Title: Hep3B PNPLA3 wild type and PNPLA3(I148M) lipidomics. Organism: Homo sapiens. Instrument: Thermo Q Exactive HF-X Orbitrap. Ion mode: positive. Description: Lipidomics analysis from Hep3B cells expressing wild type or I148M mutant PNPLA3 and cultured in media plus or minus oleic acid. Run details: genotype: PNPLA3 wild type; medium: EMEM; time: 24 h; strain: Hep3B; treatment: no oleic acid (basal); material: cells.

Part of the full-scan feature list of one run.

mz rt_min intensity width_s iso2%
751.5468 12.96 1.0e6 6 -
1558.0932 12.97 5.1e6 10 49
775.8320 12.97 3.0e6 10 -
763.3567 12.97 3.0e6 10 -
806.5054 12.97 2.2e6 10 -
908.6217 12.97 1.7e6 11 -
1919.8760 12.97 1.7e6 6 -
1547.5949 12.97 1.6e6 7 -
628.5079 12.97 1.1e6 7 -
1927.8833 12.97 1.1e6 4 -
1548.0966 12.97 1.0e6 6 -
552.5349 12.97 9.8e5 6 -
1581.1615 12.99 2.4e6 13 -
1541.1180 12.99 2.0e6 7 -
1917.3962 12.99 1.9e6 6 -
1931.3755 12.99 1.6e6 7 -
341.3047 12.99 1.3e6 8 -
1171.7998 12.99 1.3e6 6 -
852.5076 12.99 9.6e5 13 -
1933.3791 13.00 1.5e6 4 -
1516.1256 13.00 1.4e6 14 -
820.5861 13.00 1.4e6 10 -
1545.1089 13.00 1.0e6 6 -
1604.1636 13.02 1.3e6 11 -
1562.1154 13.03 6.4e6 8 60
540.5346 13.03 1.5e6 7 -
774.5607 13.03 9.0e5 9 -
653.5495 13.05 3.4e6 8 21
777.5635 13.05 1.9e6 10 -
534.5242 13.05 8.5e5 7 -
816.5498 13.06 1.3e6 5 -
1585.1204 13.06 8.5e5 8 -
755.4812 13.06 8.3e5 15 -
864.5752 13.06 7.5e5 11 -
658.5400 13.08 6.2e6 9 -
828.5735 13.08 1.7e6 11 -
1550.1208 13.08 1.1e6 7 -
815.5615 13.08 1.1e6 14 -
1597.1966 13.08 9.2e5 11 -
760.2016 13.08 7.0e5 8 -
551.6316 13.08 7.0e5 16 -
713.6554 13.08 7.0e5 10 -
641.5133 13.08 6.6e5 4 -
684.5558 13.09 3.4e6 8 -
804.6219 13.09 1.2e6 19 -
850.5595 13.09 9.6e5 20 -
663.4953 13.09 9.2e5 3 -
848.5564 13.09 8.8e5 6 -
1543.1460 13.09 7.4e5 6 -
733.6211 13.11 5.5e6 14 -
761.5075 13.11 1.3e6 21 -
679.4695 13.11 8.9e5 4 -
732.5886 13.11 8.1e5 19 -
755.6200 13.11 7.4e5 17 -
760.9814 13.11 5.3e5 5 -
832.5820 13.12 6.2e6 10 -
706.5381 13.12 3.6e6 51 -
798.5413 13.12 2.3e6 24 36
812.5438 13.12 1.6e6 48 -
858.5979 13.12 1.4e6 8 -
773.5868 13.12 1.3e6 17 -
836.5435 13.12 9.3e5 15 -
793.5637 13.12 9.3e5 12 -
838.5575 13.12 7.7e5 36 -
760.4333 13.12 5.6e5 7 -
1552.1276 13.13 8.4e5 18 -
740.5207 13.13 7.4e5 20 -
1569.1582 13.13 5.1e5 5 -
751.5941 13.16 1.6e6 15 -
1479.1165 13.16 5.3e5 9 -
776.5714 13.16 5.1e5 7 -
313.2735 13.18 3.3e6 8 -
882.6057 13.18 9.6e5 6 -
1335.8524 13.18 8.6e5 7 -
1548.1846 13.18 8.6e5 14 -
760.9651 13.18 7.3e5 7 -
786.7816 13.18 6.4e5 17 -
753.5496 13.19 4.7e6 8 10
786.6861 13.19 2.8e6 21 -
786.5148 13.19 2.3e6 21 -
1512.0999 13.19 2.2e6 7 81
551.5032 13.19 2.0e6 8 -
566.5506 13.19 1.9e6 7 -
1546.1805 13.19 1.8e6 16 -
282.2790 13.19 1.8e6 10 -
781.5559 13.19 1.4e6 48 -
550.6285 13.19 1.4e6 14 -
1492.1310 13.19 1.1e6 6 65
795.6082 13.19 9.5e5 12 -
1534.0939 13.19 8.8e5 7 -
794.1050 13.19 8.5e5 18 -
750.5277 13.19 8.4e5 7 -
738.6508 13.19 8.4e5 10 -
1518.1443 13.19 7.2e5 16 -
782.5051 13.19 6.8e5 7 -
752.5595 13.19 6.3e5 12 -
805.5761 13.19 5.5e5 11 -
1488.1009 13.21 4.8e6 6 38
1531.1515 13.21 4.0e6 9 18
1573.1972 13.21 1.3e6 24 -
1526.1160 13.21 8.6e5 7 -
1478.1165 13.21 7.5e5 10 -
828.5062 13.21 5.8e5 8 -
1542.1433 13.21 5.1e5 12 -
1504.1300 13.22 3.4e6 10 50
816.5760 13.22 2.6e6 30 -
302.7915 13.22 6.1e5 13 -
1148.7663 13.24 1.2e6 3 -
1482.9036 13.24 1.1e6 5 -
1553.1322 13.24 1.0e6 10 -
786.1956 13.24 6.8e5 14 -
840.5747 13.25 3.2e6 12 23
786.6670 13.25 2.0e6 21 -
794.6055 13.25 1.6e6 13 -
779.5650 13.25 1.5e6 11 -
831.6400 13.25 1.1e6 18 -
811.6497 13.25 5.5e5 6 -
809.6508 13.27 3.5e6 15 -
876.5694 13.27 1.0e6 17 -
870.5526 13.27 5.6e5 18 -
1568.1574 13.27 5.4e5 8 -
786.4903 13.28 8.7e5 6 -
761.6692 13.28 7.8e5 9 -
944.5574 13.28 7.2e5 13 -
826.5596 13.28 7.0e5 16 -
830.6386 13.29 1.7e6 13 -
829.6790 13.29 7.1e5 15 -
1522.1691 13.29 5.3e5 7 -
631.5659 13.31 5.0e6 7 14
908.6220 13.31 4.3e6 7 21
786.5324 13.31 2.1e6 17 -
891.5959 13.31 1.7e6 7 -
793.0859 13.31 1.7e6 10 -
819.6086 13.31 1.3e6 17 -
781.1814 13.31 8.5e5 17 -
913.5777 13.31 7.6e5 4 -
1279.8247 13.34 2.9e6 7 27
824.5568 13.34 2.6e6 17 -
214.3622 13.34 9.6e5 15 -
716.5522 13.34 8.5e5 22 -
1349.0591 13.35 1.5e6 10 37
818.6059 13.37 2.2e6 14 -
1323.0419 13.37 1.4e6 6 55
628.4992 13.37 1.0e6 62 -
760.6893 13.37 6.0e5 12 -
663.6390 13.37 5.5e5 26 -
772.6408 13.38 5.5e5 18 -
1106.7557 13.40 7.4e5 7 -
691.5268 13.40 6.5e5 7 -
1119.9135 13.40 6.1e5 6 -
208.0393 13.40 5.2e5 70 -
558.5091 13.41 6.4e6 5 8
579.4384 13.41 4.9e6 6 10
523.4722 13.41 3.3e6 6 -
806.5684 13.41 2.5e6 14 -
1309.8360 13.41 1.1e6 6 -
686.5739 13.41 1.0e6 6 -
1098.9830 13.41 8.8e5 5 -
1326.8623 13.41 7.0e5 7 -
285.2423 13.43 4.2e6 7 -
746.6255 13.43 3.0e6 17 -
585.4761 13.43 6.7e5 20 -
1129.9557 13.44 5.7e6 6 29
719.6496 13.44 7.5e5 59 -
1145.9291 13.44 6.2e5 5 -
1124.9991 13.44 5.5e5 5 -
680.4802 13.46 1.5e6 71 -
848.6171 13.46 1.1e6 15 -
527.4347 13.46 6.6e5 234 -
986.7134 13.46 6.2e5 7 -
730.5371 13.46 5.4e5 24 -
745.6219 13.47 6.2e6 17 -
239.1488 13.47 5.5e5 26 -
1080.7402 13.49 2.5e6 8 41
605.4541 13.50 5.3e6 11 12
655.4695 13.50 4.7e6 6 22
820.5836 13.50 4.2e6 9 -
617.5134 13.50 2.2e6 6 -
1151.0161 13.50 1.1e6 5 -
688.5509 13.50 7.8e5 5 -
1172.9474 13.50 5.8e5 5 -
1205.9871 13.52 2.7e6 6 -
361.2734 13.52 1.3e6 6 -
747.6282 13.52 7.9e5 17 -
419.3155 13.52 5.6e5 23 -
599.5027 13.52 5.4e5 5 -
313.2735 13.54 7.1e6 12 -
549.4876 13.54 6.0e6 7 6
567.4984 13.54 5.5e5 6 -
311.2579 13.55 6.9e6 7 -
339.2892 13.55 5.0e6 10 -
1181.9867 13.55 4.9e6 10 36
1232.0019 13.55 1.6e6 8 43
643.5292 13.55 1.2e6 11 -
934.6373 13.55 1.1e6 7 -
1253.8091 13.55 6.9e5 8 -
1171.9459 13.55 6.5e5 7 -
1177.0318 13.55 5.8e5 5 -
665.5114 13.56 7.0e6 10 12
862.6313 13.56 3.1e6 18 -
575.5031 13.56 2.7e6 7 -
524.5401 13.56 2.0e6 6 -
600.4680 13.56 1.2e6 391 -
1557.1662 13.56 5.6e5 10 -
718.5743 13.58 5.7e6 23 -
802.6226 13.58 4.6e6 23 -
631.4698 13.58 4.3e6 8 13
681.4847 13.58 3.0e6 12 24
630.5538 13.58 1.9e6 9 -
703.5444 13.58 1.2e6 12 -
1545.1662 13.58 7.3e5 10 -
1197.9619 13.58 5.4e5 8 -
792.5511 13.59 4.1e6 10 -
1208.0000 13.59 1.9e6 9 -
1258.0172 13.59 8.2e5 10 -
1363.0742 13.59 7.0e5 13 -
1375.0738 13.59 6.8e5 22 -
1564.1312 13.59 5.1e5 8 -
1540.1309 13.61 1.1e6 5 45
1556.1612 13.61 7.9e5 8 -
1582.1754 13.61 5.3e5 8 -
629.5503 13.63 3.8e6 9 -
797.6533 13.63 3.2e6 22 19
702.5409 13.63 2.4e6 19 -
1132.7717 13.63 1.9e6 8 32
658.5956 13.63 7.8e5 55 -
729.5619 13.63 7.6e5 11 -
766.5718 13.63 6.6e5 14 -
1531.1501 13.63 6.6e5 7 -
778.6121 13.63 5.9e5 25 -
1389.0897 13.63 5.8e5 8 -
1427.1029 13.63 5.1e5 8 -
591.5339 13.64 1.6e6 10 -
754.5352 13.64 1.5e6 13 -
1544.1630 13.64 1.0e6 9 -
1401.0879 13.64 6.9e5 13 -
856.6529 13.64 6.4e5 13 -
1502.1177 13.64 5.2e5 7 84
570.4574 13.65 2.0e6 429 -
691.5272 13.65 1.6e6 6 -
686.5740 13.65 1.6e6 7 -
214.3590 13.65 8.3e5 29 -
888.6484 13.65 5.1e5 31 -
803.6251 13.67 9.5e5 17 -
723.5103 13.67 8.2e5 61 -
859.6030 13.67 6.0e5 17 -
744.5903 13.68 6.7e6 22 -
860.6139 13.68 1.8e6 16 -
728.5589 13.68 1.7e6 9 -
850.6323 13.70 1.6e6 16 14
850.5715 13.70 9.4e5 13 -
768.3375 13.70 5.2e5 20 -
822.5978 13.72 3.4e6 16 -
818.6405 13.72 6.4e5 17 -
1007.8628 13.72 5.5e5 15 -
1263.8302 13.75 1.2e6 7 31
774.5351 13.75 9.5e5 14 -
772.6409 13.76 6.6e5 17 -
890.6368 13.79 6.9e5 8 -
970.7190 13.82 1.2e6 7 -
804.5488 13.82 8.5e5 5 -
1457.9211 13.82 6.7e5 7 -
1440.8947 13.82 6.0e5 6 -
1482.9048 13.82 5.4e5 7 -
739.5725 13.82 5.3e5 41 -
794.6058 13.84 3.8e6 20 -
1106.7558 13.84 3.1e6 6 26
610.5850 13.84 2.0e6 7 -
1207.0552 13.84 8.5e5 7 -
338.3416 13.84 6.7e5 56 -
1123.7830 13.84 6.4e5 6 -
1128.7385 13.84 6.1e5 6 -
631.4698 13.85 5.3e6 6 11
824.6160 13.85 3.3e6 19 -
778.5750 13.85 2.8e6 8 7
313.2735 13.85 2.7e6 6 -
1181.0395 13.85 2.5e6 5 35
820.6223 13.85 2.4e6 27 -
842.5906 13.85 2.3e6 9 13
1207.9985 13.85 2.2e6 6 34
575.5033 13.85 2.2e6 6 -
604.5067 13.85 1.1e6 6 -
264.2685 13.85 6.3e5 6 -
530.5296 13.85 5.6e5 8 -
337.2735 13.87 2.9e6 7 -
868.6064 13.87 1.5e6 9 -
664.4576 13.87 1.3e6 77 -
339.2893 13.87 1.3e6 7 -
771.6372 13.87 1.3e6 22 -
700.6069 13.87 6.3e5 76 -
636.5560 13.88 6.3e6 7 13
1234.0186 13.88 1.6e6 6 47
601.5188 13.88 9.9e5 7 -
717.6129 13.88 6.2e5 46 -
384.3258 13.88 5.8e5 48 -
657.4856 13.90 3.0e6 8 12
1279.8241 13.90 9.7e5 7 -
1260.0352 13.90 5.8e5 6 -
708.6091 13.93 8.7e5 42 -
1254.8418 13.94 6.3e5 5 -
275.2773 13.94 5.1e5 57 -
723.6018 13.96 3.8e6 42 -
1237.8149 13.96 2.3e6 7 33
1259.7959 13.97 6.0e5 6 -
745.6558 13.99 4.2e6 32 10
1027.9129 13.99 1.5e6 36 -
722.5956 13.99 7.7e5 28 -
720.5897 14.00 5.6e6 27 -
274.2739 14.00 2.3e6 69 -
729.6614 14.00 2.1e6 34 -
1011.9061 14.00 1.1e6 18 36
759.6730 14.00 6.8e5 28 -
725.6873 14.00 6.2e5 33 -
217.1047 14.00 5.6e5 16 -
760.6899 14.00 5.5e5 28 -
707.6054 14.02 1.8e6 43 -
691.5278 14.02 1.1e6 9 -
686.5755 14.02 1.0e6 10 -
707.4930 14.02 8.5e5 27 -
944.7036 14.02 8.5e5 6 26
818.5667 14.05 1.7e6 8 11
658.6247 14.05 9.3e5 15 -
655.5659 14.07 1.2e6 8 -
641.5977 14.07 1.2e6 16 -
369.3514 14.07 6.9e5 18 -
640.5630 14.07 5.3e5 7 -
721.5929 14.08 2.7e6 28 -
712.5874 14.08 6.5e5 6 -
846.6003 14.10 2.5e6 7 23
748.6141 14.10 1.2e6 24 -
768.5884 14.10 1.0e6 27 -
717.5435 14.10 7.0e5 4 -
866.2011 14.10 6.9e5 7 92
910.6363 14.10 6.4e5 8 -
861.6176 14.10 5.5e5 17 -
633.5815 14.11 6.6e5 8 -
792.5510 14.13 3.3e6 8 -
629.5500 14.13 2.3e6 7 -
1353.8626 14.13 7.0e5 7 34
814.5290 14.13 5.6e5 5 -
1540.1323 14.13 5.5e5 5 38
826.6312 14.14 2.1e6 51 -
772.6205 14.14 1.4e6 25 -
1120.7711 14.14 8.2e5 7 33
352.2456 14.14 6.9e5 39 -
290.2689 14.14 6.0e5 55 -
888.6470 14.16 9.6e5 18 -
614.5480 14.17 4.3e6 6 10
661.5596 14.17 7.4e5 6 -
592.5662 14.19 4.4e6 7 13
574.5555 14.19 4.2e6 7 10
636.6030 14.19 1.1e6 6 -
827.6341 14.19 1.0e6 35 -
271.1515 14.19 9.1e5 34 -
630.5218 14.19 5.5e5 7 -
665.5116 14.21 1.8e6 6 -
1202.0992 14.21 9.2e5 5 -
660.5561 14.22 1.6e6 7 -
782.6542 14.22 6.3e5 7 -
641.5114 14.23 5.8e6 6 11
796.6211 14.23 5.0e6 16 -
626.5136 14.23 4.5e6 6 -
657.4856 14.23 2.0e6 6 11
1165.0309 14.23 1.7e6 6 35
890.6631 14.23 1.4e6 10 -
1229.0625 14.23 1.2e6 5 33
619.5297 14.23 8.1e5 5 -
1198.0900 14.25 5.1e6 6 31
636.5560 14.25 4.6e6 6 10
820.5838 14.25 3.7e6 7 -
570.5471 14.25 3.0e6 5 11
299.2579 14.25 2.7e6 5 -
346.3331 14.25 2.7e6 5 -
667.5274 14.25 1.8e6 7 -
577.4801 14.25 1.6e6 5 -
313.2735 14.25 1.1e6 9 -
609.5334 14.25 8.9e5 5 -
363.2890 14.25 6.5e5 5 -
683.5003 14.25 6.1e5 6 -
604.5783 14.25 5.5e5 5 -
1197.0841 14.25 5.4e5 5 -
662.5718 14.26 1.9e6 7 -
844.5806 14.26 1.3e6 7 -
943.6329 14.26 8.6e5 5 -
808.6357 14.26 8.3e5 11 -
1398.1511 14.26 7.4e5 5 62
572.5247 14.26 7.2e5 5 -
918.6213 14.26 5.4e5 9 -
938.6771 14.28 1.4e6 7 -
1191.0466 14.28 1.4e6 5 -
341.3050 14.28 5.6e5 11 -
603.4958 14.30 2.7e6 7 -
738.6233 14.30 1.6e6 7 -
1365.0878 14.30 5.9e5 8 -
563.5038 14.30 5.3e5 8 -
781.6198 14.31 4.3e6 14 -
756.6349 14.31 4.3e6 7 18
778.6158 14.31 2.4e6 6 17
598.5405 14.31 2.2e6 7 -
807.6354 14.31 2.1e6 13 -
